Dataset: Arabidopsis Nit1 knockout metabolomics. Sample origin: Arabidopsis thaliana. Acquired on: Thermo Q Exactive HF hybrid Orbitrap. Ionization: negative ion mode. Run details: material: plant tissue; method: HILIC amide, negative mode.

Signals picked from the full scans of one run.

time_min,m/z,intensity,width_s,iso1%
3.03,149.912,1.1e6,5,-
3.03,100.932,6.8e5,4,-
3.03,193.910,7.4e5,3,-
3.03,164.937,2.8e5,3,-
3.05,197.906,3.3e5,3,-
3.05,242.899,7.4e5,3,-
3.05,412.082,7.0e5,2,-
3.05,248.893,3.4e5,5,-
3.08,212.075,8.9e5,6,-
3.09,237.140,1.3e6,3,-
3.11,144.922,3.7e5,3,-
3.12,213.916,2.6e6,5,-
3.12,254.015,7.8e5,2,-
3.12,60.475,3.9e5,4,-
3.12,159.918,3.3e5,6,-
3.13,103.919,2.3e6,7,-
3.13,240.036,2.1e6,6,-
3.13,263.016,1.1e6,3,-
3.13,116.927,1.0e6,4,-
3.13,197.906,7.0e5,5,-
3.15,247.892,3.8e5,6,-
3.16,164.937,3.0e5,4,-
3.17,203.019,2.8e6,3,-
3.18,61.590,3.3e5,6,-
3.23,62.587,2.4e6,11,-
3.23,211.024,2.3e6,6,-
3.23,265.912,1.3e6,4,-
3.23,162.913,1.0e6,4,-
3.23,116.927,7.6e5,3,-
3.23,188.903,4.0e5,5,-
3.23,213.916,3.1e6,3,-
3.23,61.395,2.5e6,7,-
3.23,103.919,1.8e6,4,-
3.23,269.907,1.5e6,2,-
3.23,60.475,5.8e5,9,-
3.24,200.020,3.5e5,6,-
3.25,212.004,8.1e5,4,-
3.25,62.387,3.5e5,11,-
3.26,91.002,3.6e5,4,-
3.30,218.103,2.6e6,4,-
3.30,287.041,1.0e6,2,-
3.32,269.907,2.5e6,3,-
3.33,144.922,3.0e5,5,-
3.34,408.042,1.1e6,6,-
3.35,385.114,6.7e5,6,-
3.36,124.983,3.4e6,21,-
3.36,103.919,2.5e6,3,-
3.36,345.047,2.0e6,5,-
3.36,186.905,1.2e6,3,-
3.36,112.027,4.8e5,5,-
3.36,112.029,3.5e5,5,-
3.37,240.902,3.1e6,14,-
3.37,175.024,2.7e6,3,-
3.37,269.907,2.4e6,2,-
3.37,61.395,2.4e6,8,-
3.37,265.912,1.3e6,12,-
3.37,149.912,1.2e6,4,-
3.37,263.016,1.1e6,3,-
3.37,162.913,7.7e5,2,-
3.37,239.916,3.6e5,7,-
3.37,230.013,3.0e5,3,-
3.37,91.002,2.1e5,3,-
3.37,182.045,3.7e5,8,-
3.41,212.075,3.2e5,4,-
3.42,61.579,8.7e5,9,-
3.42,193.910,8.3e5,5,-
3.42,200.020,3.4e5,5,-
3.43,62.588,1.8e6,3,-
3.43,61.590,3.2e5,3,-
3.44,247.892,5.4e5,7,-
3.45,62.587,2.5e6,14,-
3.45,61.395,2.5e6,7,-
3.47,282.902,1.1e6,4,-
3.48,403.085,3.1e6,5,-
3.48,242.899,7.9e5,4,-
3.48,164.937,7.7e5,3,-
3.48,188.903,3.9e5,4,-
3.48,324.057,3.5e5,4,-
3.48,248.894,2.7e5,4,-
3.49,124.983,3.0e6,9,-
3.50,582.184,6.4e5,6,-
3.51,61.395,2.6e6,5,-
3.53,239.904,2.6e6,6,-
3.53,303.887,2.1e6,8,-
3.53,269.907,1.7e6,2,-
3.53,116.927,1.4e6,3,-
3.53,197.906,1.2e6,2,-
3.53,162.913,1.1e6,3,-
3.53,200.020,3.2e5,5,-
3.54,186.905,1.5e6,2,-
3.54,265.912,1.1e6,5,-
3.54,149.912,9.6e5,2,-
3.54,211.901,9.3e5,2,-
3.54,115.920,8.2e5,2,-
3.54,61.590,4.2e5,3,-
3.55,205.914,1.2e6,2,-
3.55,248.933,3.3e5,2,-
3.56,175.024,8.6e5,2,-
3.57,182.045,2.6e6,2,-
3.57,309.102,2.4e6,2,-
3.57,315.072,1.4e6,2,-
3.57,179.001,1.0e6,1,-
3.57,247.892,5.3e5,2,-
3.57,159.886,2.0e5,2,-
3.58,815.500,1.5e6,1,-
3.58,114.019,1.5e6,3,-
3.58,741.473,1.4e6,2,-
3.58,115.003,1.4e6,3,-
3.58,743.488,7.0e5,2,-
3.58,200.020,6.3e5,13,-
3.58,133.013,4.3e5,12,-
3.58,745.504,3.9e5,2,-
3.58,105.018,3.7e5,14,-
3.58,464.177,3.6e5,4,-
3.58,196.942,3.3e5,2,-
3.59,214.880,3.2e6,13,-
3.59,100.932,1.7e6,2,-
3.59,91.002,1.7e6,2,-
3.59,89.023,1.3e6,2,-
3.59,263.016,1.3e6,12,8
3.59,216.877,9.6e5,11,-
3.59,134.894,8.7e5,3,-
3.59,248.922,5.5e5,17,-
3.59,282.011,3.4e5,14,-
3.59,449.114,2.0e5,7,-
3.60,224.827,6.8e5,9,-
3.60,212.884,2.4e5,8,-
3.60,222.830,5.8e5,18,-
3.60,226.824,2.0e5,9,-
3.62,132.867,7.5e5,3,-
3.62,221.045,2.6e5,6,-
3.63,412.183,6.4e5,13,21
3.63,99.008,4.5e5,5,-
3.63,385.090,3.0e5,7,23
3.63,133.066,2.3e5,21,-
3.63,231.932,6.4e5,39,-
3.63,117.018,4.3e5,12,-
3.63,322.093,3.7e5,6,19
3.63,264.000,3.4e5,15,-
3.65,195.810,2.7e6,33,2
3.65,129.018,8.9e5,5,-
3.65,254.948,2.8e5,13,-
3.67,111.008,2.6e5,5,-
3.67,385.114,7.1e5,12,-
3.67,61.989,4.6e5,8,-
3.68,161.081,6.7e5,13,-
3.68,201.802,3.6e5,33,-
3.70,100.932,1.8e6,5,-
3.70,134.894,5.6e5,22,-
3.71,395.193,2.2e5,18,-
3.71,101.023,4.1e5,12,-
3.71,280.047,2.2e5,7,-
3.72,128.009,1.2e6,3,-
3.76,516.152,2.2e5,14,33
3.77,61.978,4.4e5,7,-
3.78,142.998,1.8e6,19,6
3.78,128.009,1.5e6,9,-
3.78,112.987,6.3e5,27,-
3.78,111.008,5.0e5,9,4
3.78,61.996,4.4e5,16,-
3.78,101.023,4.2e5,6,-
3.78,116.927,3.7e5,11,-
3.78,224.869,2.1e5,31,-
3.78,132.867,7.3e5,6,-
3.78,114.019,6.6e5,6,-
3.81,101.933,2.5e5,39,-
3.82,100.932,2.0e6,8,-
3.82,91.002,1.9e6,13,3
3.82,129.018,1.7e6,12,6
3.82,161.081,7.4e5,23,-
3.82,144.922,6.0e5,30,-
3.82,152.034,4.4e5,19,-
3.82,344.099,4.4e5,8,14
3.82,209.066,4.1e5,21,-
3.82,163.060,3.4e5,19,-
3.82,146.938,3.2e5,18,-
3.82,195.050,2.1e5,10,-
3.83,498.141,6.7e5,12,30
3.85,147.065,1.2e6,8,-
3.85,132.867,8.3e5,3,-
3.85,309.119,3.4e5,8,-
3.85,99.008,1.5e6,3,-
3.86,431.193,7.5e5,11,-
3.86,115.920,4.2e5,30,-
3.87,119.022,1.0e6,2,-
3.87,122.024,8.6e5,5,-
3.87,117.012,3.3e5,7,-
3.87,155.865,2.7e5,15,-
3.87,104.034,2.6e5,38,-
3.89,117.013,8.6e5,4,-
3.89,421.164,2.1e5,8,-
3.89,87.008,1.8e6,6,-
3.89,468.130,1.6e6,13,25
3.89,116.994,1.2e6,5,4
3.89,114.019,6.1e5,11,-
3.89,202.018,2.1e5,9,-
3.90,279.858,1.1e6,8,-
3.91,122.024,5.7e5,3,-
3.91,216.944,8.7e5,7,-
3.91,201.996,5.7e5,8,-
3.91,217.971,4.5e5,10,-
3.91,321.058,2.7e5,9,-
3.91,243.881,2.0e5,8,-
3.92,100.003,2.5e6,3,-
3.92,277.861,1.1e6,9,-
3.92,132.867,1.0e6,6,-
3.92,309.047,8.2e5,8,-
3.92,273.002,7.0e5,6,-
3.92,257.028,5.0e5,6,11
3.92,281.855,3.7e5,8,-
3.92,133.013,3.1e5,26,-
3.92,241.884,3.0e5,10,-
3.92,464.178,3.0e5,13,-
3.92,233.934,2.6e5,9,-
3.92,291.055,2.5e5,13,-
3.92,288.966,2.4e5,5,-
3.92,311.169,2.3e5,4,-
3.92,206.915,2.1e5,10,-
3.92,318.047,2.1e5,7,-
3.92,115.487,2.0e5,5,-
3.92,118.580,2.0e5,5,-
3.92,187.941,2.0e5,36,-
3.93,91.002,1.7e6,1,-
3.93,235.918,4.2e5,9,-
3.96,153.868,3.9e5,16,-
3.96,213.017,3.3e5,6,-
3.96,117.027,2.4e5,5,-
3.96,117.026,2.3e5,11,-
3.97,87.008,1.5e6,11,-
3.97,117.014,7.3e5,2,-
3.97,149.045,3.8e5,18,-
3.97,189.076,3.0e5,6,-
3.98,89.023,3.4e6,13,-
3.98,240.036,4.4e5,7,-
3.98,364.089,7.9e5,14,-
3.98,116.927,3.7e5,7,-
3.98,377.109,3.0e5,9,-
4.00,111.008,4.3e5,12,-
4.00,243.064,3.7e5,6,-
4.00,167.045,2.8e5,6,-
4.01,141.867,2.3e5,32,-
4.02,100.932,1.6e6,9,-
4.02,129.018,1.3e6,6,-
4.02,189.857,1.2e6,36,3
4.02,112.984,2.9e5,27,-
4.04,118.022,1.4e6,5,-
4.05,100.933,1.5e6,4,-
4.05,181.071,4.1e5,6,-
4.05,337.070,3.1e5,14,-
4.05,112.986,4.5e5,9,-
4.05,237.044,3.1e5,6,-
4.06,255.822,4.4e5,15,-
4.06,257.819,4.2e5,15,-
4.06,322.093,3.7e5,8,19
4.07,112.984,3.3e5,5,-
4.09,133.050,4.4e5,7,-
4.09,348.102,4.3e5,11,-
4.12,85.028,3.5e5,30,-
4.13,89.023,2.9e6,3,-
4.13,347.099,2.8e6,11,-
4.13,187.860,1.8e6,36,-
4.13,350.037,1.6e6,8,13
4.13,177.040,9.9e5,12,-
4.13,387.130,7.0e5,4,17
4.13,162.838,6.5e5,22,-
4.13,186.113,5.0e5,13,-
4.13,388.053,3.9e5,7,17
4.13,387.167,3.4e5,11,21
4.13,128.958,2.9e5,17,-
4.13,147.065,2.3e6,19,-
4.13,91.002,1.9e6,17,-
4.13,253.039,8.8e5,5,-
4.13,288.045,7.1e5,10,18
4.13,195.033,4.6e5,11,-
4.13,190.928,4.4e5,14,-
4.13,146.938,4.0e5,16,-
4.13,83.013,2.8e5,2,-
4.13,74.990,2.1e5,11,-
4.13,179.038,2.0e5,19,-
4.14,353.859,4.3e5,5,-
4.14,235.997,2.0e5,21,-
4.16,85.028,1.2e6,2,-
4.16,101.023,7.0e5,18,-
4.16,351.862,4.9e5,5,-
4.16,315.885,3.6e5,5,-
4.16,317.882,2.6e5,6,-
4.16,100.003,2.3e6,7,4
4.16,132.867,1.4e6,10,-
4.16,160.841,6.5e5,23,-
4.16,189.076,5.2e5,6,-
4.16,227.019,4.2e5,14,14
4.16,164.835,2.4e5,14,-
4.16,119.946,2.0e5,5,-
4.18,140.985,3.2e5,4,-
4.19,144.001,1.3e6,2,-
4.20,172.999,3.2e5,2,-
4.20,253.939,2.7e5,4,-
4.20,101.023,1.7e6,3,-
4.20,243.051,1.6e6,8,-
4.20,130.022,1.6e6,3,-
4.20,134.864,9.8e5,10,-
4.20,136.862,4.8e5,27,-
4.20,248.023,2.9e5,5,-
4.21,100.003,2.6e6,5,-
4.21,292.031,2.0e6,12,14
4.21,115.002,1.8e6,2,6
4.21,87.007,1.7e6,4,-
4.21,309.047,1.2e6,9,-
4.21,306.047,8.5e5,19,-
4.21,172.999,6.9e5,6,-
4.21,176.027,6.1e5,6,-
4.21,323.018,6.0e5,7,-
4.21,345.119,5.0e5,5,-
4.21,151.003,4.8e5,7,-
4.21,281.052,4.5e5,17,-
4.21,169.013,4.5e5,7,-
4.21,143.027,4.1e5,4,-
4.21,143.005,3.2e5,2,-
4.21,269.031,3.1e5,6,-
4.21,128.991,3.0e5,9,-
4.21,61.978,2.8e5,8,-
4.21,581.188,2.7e5,2,-
4.21,129.044,2.2e5,3,-
4.22,254.028,5.2e5,4,-
4.22,91.002,1.8e6,5,-
4.23,101.023,1.8e6,2,-
4.23,209.989,2.1e5,5,-
4.23,193.023,2.1e5,7,-
4.23,469.081,2.0e5,4,-
4.24,351.057,3.1e5,5,-
4.25,115.003,2.2e6,6,-
4.25,73.028,1.6e6,8,-
4.25,391.033,1.3e6,3,-
4.25,114.019,8.4e5,24,-
4.25,127.003,7.8e5,9,-
4.25,183.999,7.7e5,5,-
4.25,353.052,5.8e5,3,-
4.25,88.987,5.6e5,8,-
4.25,409.099,4.7e5,5,-
4.25,68.997,4.4e5,9,-
4.25,325.078,4.0e5,2,-
4.25,170.993,3.3e5,3,-
4.25,96.992,3.2e5,3,-
4.25,189.003,3.0e5,4,-
4.25,60.992,3.0e5,3,-
4.25,217.071,2.7e5,3,-
4.25,390.037,2.7e5,5,-
4.25,228.931,2.6e5,7,-
4.25,213.017,2.5e5,2,-
4.25,297.098,2.4e5,4,-
4.25,147.029,2.6e6,8,8
4.25,72.992,1.7e6,14,-
4.25,339.093,1.1e6,16,-
4.25,159.029,8.7e5,6,-
4.25,116.927,8.0e5,39,-
4.25,78.917,5.9e5,1,-
4.25,361.151,5.7e5,6,-
4.25,63.505,5.0e5,8,-
4.25,130.997,4.9e5,2,-
4.25,299.114,4.6e5,3,-
4.25,373.022,4.0e5,1,-
4.25,240.997,3.6e5,5,-
4.25,245.007,3.4e5,4,-
4.25,221.019,3.0e5,2,-
4.25,290.945,3.0e5,8,-
4.25,256.971,3.0e5,2,-
4.25,185.008,2.8e5,4,-
4.26,287.005,1.4e6,5,7
4.26,275.041,1.4e6,5,-
4.26,223.046,1.3e6,6,-
4.26,63.503,8.5e5,8,-
4.26,86.756,7.1e5,7,-
4.26,182.969,5.1e5,6,-
4.26,86.758,3.9e5,6,-
4.26,91.259,3.2e5,5,-
4.26,135.029,2.8e5,3,-
4.26,141.018,2.6e5,6,-
4.27,80.915,2.4e6,2,-
4.27,124.987,1.9e6,6,-
4.27,210.983,1.3e6,6,-
4.27,400.945,1.1e6,6,-
4.27,174.016,4.6e5,3,-
4.27,320.062,4.4e5,3,-
4.27,255.012,3.6e5,6,-
4.27,259.009,3.3e5,3,-
4.27,447.959,2.8e5,3,-
4.27,229.056,2.7e5,4,-
4.27,385.151,2.6e5,4,-
4.27,282.048,2.6e5,2,-
4.27,94.029,2.5e5,3,-
4.27,516.152,6.9e5,4,-
4.27,67.018,5.1e5,9,-
4.27,180.812,3.8e5,3,-
4.27,166.995,3.7e5,6,-
4.28,101.023,2.5e6,4,-
4.28,173.051,1.0e6,3,-
4.28,178.815,7.8e5,4,-
4.28,259.119,7.0e5,3,-
4.28,837.484,6.9e5,3,47
4.28,176.817,5.4e5,4,-
